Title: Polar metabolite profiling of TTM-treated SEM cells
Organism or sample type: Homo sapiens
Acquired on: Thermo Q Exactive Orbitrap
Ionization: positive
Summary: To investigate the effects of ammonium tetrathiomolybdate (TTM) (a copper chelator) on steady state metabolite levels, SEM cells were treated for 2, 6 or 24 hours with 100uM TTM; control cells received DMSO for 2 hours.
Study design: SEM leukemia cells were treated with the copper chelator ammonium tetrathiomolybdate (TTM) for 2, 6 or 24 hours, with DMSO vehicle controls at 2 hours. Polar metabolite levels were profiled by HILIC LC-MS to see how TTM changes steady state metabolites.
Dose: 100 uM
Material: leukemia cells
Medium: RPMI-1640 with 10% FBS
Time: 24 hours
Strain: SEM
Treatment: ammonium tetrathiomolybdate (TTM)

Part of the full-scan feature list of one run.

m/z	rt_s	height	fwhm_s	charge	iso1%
258.061	459	2.6e5	40	-	-
211.108	459	2.1e5	23	-	-
296.087	459	1.6e5	16	-	-
209.056	459	1.5e5	22	-	-
285.072	459	1.3e5	10	-	-
176.129	460	6.2e5	14	-	-
318.081	460	5.2e5	21	-	-
230.187	460	2.8e5	29	-	-
144.102	460	2.7e5	12	-	-
228.098	460	2.1e5	7	-	-
116.067	460	1.9e5	12	-	-
324.110	460	1.9e5	9	-	-
268.093	460	1.7e5	8	-	-
217.119	460	1.7e5	8	-	-
205.091	461	5.1e5	26	-	-
250.051	461	1.6e5	13	-	-
125.035	461	1.5e5	15	-	-
272.113	461	1.4e5	10	-	-
89.035	462	4.7e5	12	-	-
276.119	462	2.4e5	33	-	-
264.072	462	2.1e5	26	-	-
141.139	463	6.9e5	300	-	-
318.130	463	5.4e5	28	-	-
123.100	463	2.6e5	58	-	-
147.029	463	2.0e5	22	-	-
123.041	463	1.8e5	28	-	-
361.077	463	1.8e5	10	-	-
230.028	464	7.2e5	28	-	-
296.098	464	2.7e5	22	-	-
259.140	464	1.8e5	8	-	-
122.060	464	1.7e5	15	-	-
373.076	466	2.0e5	24	-	-
398.130	466	2.0e5	15	-	-
112.040	467	8.5e5	60	-	-
271.152	467	2.9e5	37	-	-
345.093	467	2.5e5	15	-	-
195.038	467	2.3e5	14	-	-
143.046	467	1.9e5	12	-	-
396.151	467	1.9e5	30	-	-
312.093	467	1.7e5	13	-	-
412.146	467	1.6e5	12	-	-
426.125	467	1.3e5	13	-	-
175.108	468	7.6e5	13	-	-
194.118	468	7.4e5	195	-	-
246.059	468	6.8e5	10	-	-
426.989	468	5.4e5	13	-	-
302.099	468	4.8e5	13	-	-
345.081	468	2.4e5	31	-	-
266.067	468	2.3e5	17	-	-
161.056	468	2.2e5	9	-	-
223.072	468	2.2e5	15	-	-
195.077	468	1.9e5	22	-	-
438.125	468	1.9e5	10	-	-
338.087	468	1.5e5	5	-	-
184.181	469	8.9e5	202	-	-
386.996	469	4.3e5	10	-	-
218.114	469	3.8e5	14	-	-
521.114	469	3.8e5	10	-	-
290.270	469	3.4e5	716	-	-
301.151	469	2.8e5	12	-	-
292.114	469	2.4e5	10	-	-
314.135	469	2.2e5	31	-	-
295.093	469	2.0e5	10	-	-
351.141	469	1.9e5	6	-	-
221.086	469	1.8e5	17	-	-
157.033	469	1.8e5	15	-	-
320.135	469	1.5e5	9	-	-
320.146	469	1.5e5	8	-	-
285.120	469	1.4e5	9	-	-
136.113	470	4.4e5	333	-	-
306.075	470	3.8e5	22	-	-
260.124	470	3.4e5	38	-	-
312.072	470	1.6e5	26	-	-
256.046	471	7.5e5	44	-	-
144.139	471	2.2e5	83	-	-
722.512	471	2.2e5	158	-	-
186.096	471	1.8e5	5	-	-
342.104	471	1.8e5	10	-	-
445.147	471	1.7e5	12	-	-
75.100	472	2.5e5	11	-	-
296.077	474	3.3e5	41	-	-
317.079	475	4.5e5	10	-	-
338.145	475	2.3e5	17	-	-
810.134	475	2.2e5	9	-	-
101.071	475	1.6e5	7	-	-
144.102	475	1.6e5	6	-	-
414.103	475	1.6e5	21	-	-
375.084	476	5.7e5	7	-	-
413.111	476	4.8e5	7	-	-
241.022	476	2.2e5	6	-	-
397.067	476	2.1e5	5	-	-
147.092	476	1.7e5	7	-	-
174.063	477	8.4e5	17	-	-
150.128	477	5.6e5	253	-	-
721.509	477	4.6e5	138	-	-
290.135	477	3.1e5	40	-	-
165.066	477	2.0e5	8	-	-
107.066	477	1.7e5	7	-	-
171.064	478	8.7e5	16	-	-
232.130	478	3.2e5	23	-	-
